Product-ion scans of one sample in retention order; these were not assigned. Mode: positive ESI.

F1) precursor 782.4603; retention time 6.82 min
dominant (70-100%):
782.469
major (30-70%):
780.459
minor (10-30%):
197.004, 226.947, 227.945, 347.249, 359.898, 370.271, 544.372, 583.835

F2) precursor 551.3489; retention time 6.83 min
dominant (70-100%):
551.354
minor (10-30%):
139.004, 184.072, 236.148, 262.926
trace (0-10%):
171.058, 221.152, 341.293, 426.989, 433.889

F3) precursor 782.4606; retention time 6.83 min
dominant (70-100%):
782.467
major (30-70%):
780.451
minor (10-30%):
135.048, 220.933, 242.224, 281.080, 390.213, 402.260, 708.414, 714.902

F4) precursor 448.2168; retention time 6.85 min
dominant (70-100%):
448.222
minor (10-30%):
335.181
trace (0-10%):
125.095, 215.144, 240.105, 336.169, 352.166, 377.217, 416.211, 423.150

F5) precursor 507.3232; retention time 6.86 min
dominant (70-100%):
507.329
minor (10-30%):
104.108, 174.091, 195.112, 234.229, 315.229, 404.350, 456.837, 489.411, 505.240

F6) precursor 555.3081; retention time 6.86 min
dominant (70-100%):
477.225
major (30-70%):
555.315
minor (10-30%):
173.079, 173.139, 295.202, 363.221, 417.901, 478.223, 552.345, 552.423

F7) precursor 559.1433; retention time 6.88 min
dominant (70-100%):
477.224
minor (10-30%):
200.150, 200.947, 217.938, 295.202, 362.693, 380.292, 478.232, 479.234
trace (0-10%):
295.167

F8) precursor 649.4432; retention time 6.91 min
dominant (70-100%):
649.445
minor (10-30%):
294.930, 295.165, 379.934, 418.885, 537.834, 550.798, 568.348, 582.349, 639.410

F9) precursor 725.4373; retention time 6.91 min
dominant (70-100%):
725.440
minor (10-30%):
184.067, 273.142, 277.895, 310.931, 368.209, 412.862, 428.706, 526.263, 642.269

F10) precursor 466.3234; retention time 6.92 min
dominant (70-100%):
294.313
minor (10-30%):
98.981, 107.969, 145.104, 155.009, 262.918, 295.321, 312.327, 463.297, 464.308

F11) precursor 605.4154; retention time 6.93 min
dominant (70-100%):
185.043, 234.921, 262.915, 300.152, 313.175, 319.199, 333.200, 393.302, 478.345, 568.298

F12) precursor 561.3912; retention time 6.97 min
dominant (70-100%):
115.089, 203.096, 290.155, 321.886, 355.135, 369.182, 447.023, 489.242, 521.173, 531.349

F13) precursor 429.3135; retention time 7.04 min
dominant (70-100%):
429.317
trace (0-10%):
134.917, 143.088, 145.102, 161.125, 259.204, 295.157, 335.188, 376.884, 412.297

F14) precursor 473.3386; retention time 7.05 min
dominant (70-100%):
473.343
minor (10-30%):
91.056, 107.963, 145.003, 205.159, 207.933, 256.912, 383.149, 392.891, 454.882

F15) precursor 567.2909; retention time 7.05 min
dominant (70-100%):
567.296
minor (10-30%):
294.930, 494.281, 565.364
trace (0-10%):
318.224, 331.079, 395.273, 399.236, 409.223, 497.084

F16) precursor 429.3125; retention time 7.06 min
dominant (70-100%):
429.319
major (30-70%):
158.963
minor (10-30%):
173.083, 194.939, 201.163, 218.947, 220.936, 226.957, 228.147, 318.175

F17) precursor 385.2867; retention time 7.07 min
dominant (70-100%):
262.986, 287.135, 325.329
major (30-70%):
181.015, 198.941, 251.092, 253.061, 273.182, 282.306, 320.181

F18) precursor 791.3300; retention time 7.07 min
dominant (70-100%):
789.335
minor (10-30%):
129.988, 320.908, 351.222, 558.181, 676.255, 678.253, 789.435
trace (0-10%):
406.985, 560.063

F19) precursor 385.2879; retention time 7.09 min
dominant (70-100%):
385.293
minor (10-30%):
176.072
trace (0-10%):
167.105, 175.080, 185.022, 190.031, 253.201, 303.112, 308.912, 324.326

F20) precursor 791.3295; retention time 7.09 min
dominant (70-100%):
789.341
minor (10-30%):
173.074, 226.948, 288.940, 431.875, 460.244, 654.314, 658.960, 678.266, 788.582

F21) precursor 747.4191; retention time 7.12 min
dominant (70-100%):
242.914, 305.914, 355.135, 419.267, 422.049, 453.281, 461.128, 729.362
major (30-70%):
165.104, 320.228

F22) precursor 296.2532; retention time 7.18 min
dominant (70-100%):
142.085
major (30-70%):
143.089
minor (10-30%):
98.098, 111.043, 121.098, 125.059, 140.109, 152.142, 158.113, 223.172

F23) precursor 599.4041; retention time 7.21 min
dominant (70-100%):
133.087, 145.104, 151.113, 203.148, 226.952, 553.280
major (30-70%):
129.990, 148.085, 184.063, 373.202

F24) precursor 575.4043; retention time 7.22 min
dominant (70-100%):
575.411
minor (10-30%):
146.120, 216.921, 242.946, 311.174, 356.222, 372.901, 418.324, 501.219, 509.258

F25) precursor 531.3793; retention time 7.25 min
dominant (70-100%):
531.386
minor (10-30%):
104.111, 156.036, 268.884, 344.198
trace (0-10%):
172.964, 199.133, 373.028, 388.130, 463.100

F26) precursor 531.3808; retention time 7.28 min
dominant (70-100%):
531.387
major (30-70%):
236.147
minor (10-30%):
123.116, 220.201, 275.117, 291.235, 361.162, 363.203, 373.167, 415.234

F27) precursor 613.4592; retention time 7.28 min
dominant (70-100%):
121.895, 137.099, 174.081, 186.101, 250.138, 296.897, 349.246, 401.305, 519.267, 568.998

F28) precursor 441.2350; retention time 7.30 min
dominant (70-100%):
133.103, 146.019
major (30-70%):
93.071, 169.023, 213.157, 267.205, 281.247, 301.142, 303.093, 427.479

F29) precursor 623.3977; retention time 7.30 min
dominant (70-100%):
531.370, 605.404, 621.226
major (30-70%):
335.239, 509.216, 544.228, 573.205, 605.231, 606.244, 621.447

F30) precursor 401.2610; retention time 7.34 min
dominant (70-100%):
399.308
minor (10-30%):
125.090, 171.118, 186.081, 201.157, 266.194, 283.203, 286.178, 399.223, 401.262

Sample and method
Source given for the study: Scleractinia
Acquired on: maXis
Preparation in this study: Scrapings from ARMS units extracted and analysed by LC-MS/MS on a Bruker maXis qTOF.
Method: maXis qTOF LC-MS
Setting: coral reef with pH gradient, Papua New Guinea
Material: ARMS unit scrapings
Project: Papua New Guinea pH gradient ARMS
